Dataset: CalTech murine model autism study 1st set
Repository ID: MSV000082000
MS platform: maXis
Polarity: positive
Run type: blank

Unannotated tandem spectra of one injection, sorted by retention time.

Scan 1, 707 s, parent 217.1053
m/z|Abund
80.948|5
131.074|6
133.931|16
134.930|3
135.929|14
151.942|14
153.947|5
155.107|6
164.976|5
173.106|5
174.891|4
193.970|8
217.104|100

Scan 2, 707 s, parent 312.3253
m/z|Abund
133.928|9
181.087|14
224.069|12
232.092|8
233.959|9
240.846|13
242.850|15
254.891|10
266.974|9
267.023|7
290.904|14
305.089|14
310.133|11
312.328|100

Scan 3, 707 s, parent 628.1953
m/z|Abund
223.063|32
224.065|16
225.041|24
281.050|20
297.079|22
299.058|19
341.024|12
355.069|58
357.068|15
371.104|100
372.103|40
373.103|14
445.116|24
625.389|12

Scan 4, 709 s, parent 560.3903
m/z|Abund
80.947|4
235.166|4
275.970|4
302.939|4
346.785|4
404.982|4
423.133|4
448.268|13
466.665|4
483.755|4
500.363|4
515.598|4
558.517|4
560.390|100

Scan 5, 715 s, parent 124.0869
m/z|Abund
84.054|2
124.087|100

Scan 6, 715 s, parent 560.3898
m/z|Abund
190.127|4
223.094|6
236.133|9
252.128|6
254.137|7
390.081|7
439.225|4
448.261|12
500.377|11
557.391|4
557.445|4
558.358|9
558.382|11
560.393|100

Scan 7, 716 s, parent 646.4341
m/z|Abund
135.002|11
146.903|4
224.922|5
262.141|7
264.272|9
280.146|8
384.753|4
461.272|5
466.831|5
474.281|9
478.796|5
479.270|5
632.627|10
646.429|100

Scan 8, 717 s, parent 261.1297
m/z|Abund
141.984|8
163.095|8
206.134|18
210.880|8
228.893|11
230.876|8
236.894|5
243.893|6
259.274|8
261.128|100

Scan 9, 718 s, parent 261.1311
m/z|Abund
80.949|9
135.004|13
147.981|8
161.098|8
161.133|6
204.143|11
211.894|7
211.985|7
215.972|6
233.901|9
234.894|7
245.154|6
246.136|8
261.130|100

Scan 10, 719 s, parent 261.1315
m/z|Abund
80.946|6
115.965|11
135.003|6
179.104|10
184.884|8
188.986|13
199.875|12
213.104|9
217.905|6
219.167|10
236.895|9
247.904|8
254.892|7
261.130|100

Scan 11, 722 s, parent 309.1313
m/z|Abund
83.085|10
107.966|14
126.975|12
134.989|9
138.990|9
175.125|10
184.880|9
238.920|9
249.194|10
253.960|9
261.934|12
267.855|13
307.153|13
309.130|100

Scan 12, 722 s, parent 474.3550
m/z|Abund
133.975|8
184.888|11
249.064|19
252.128|8
306.150|10
361.194|100
362.196|41
364.195|8
417.257|13
418.249|10
436.319|9
446.313|9
472.336|14
474.356|69
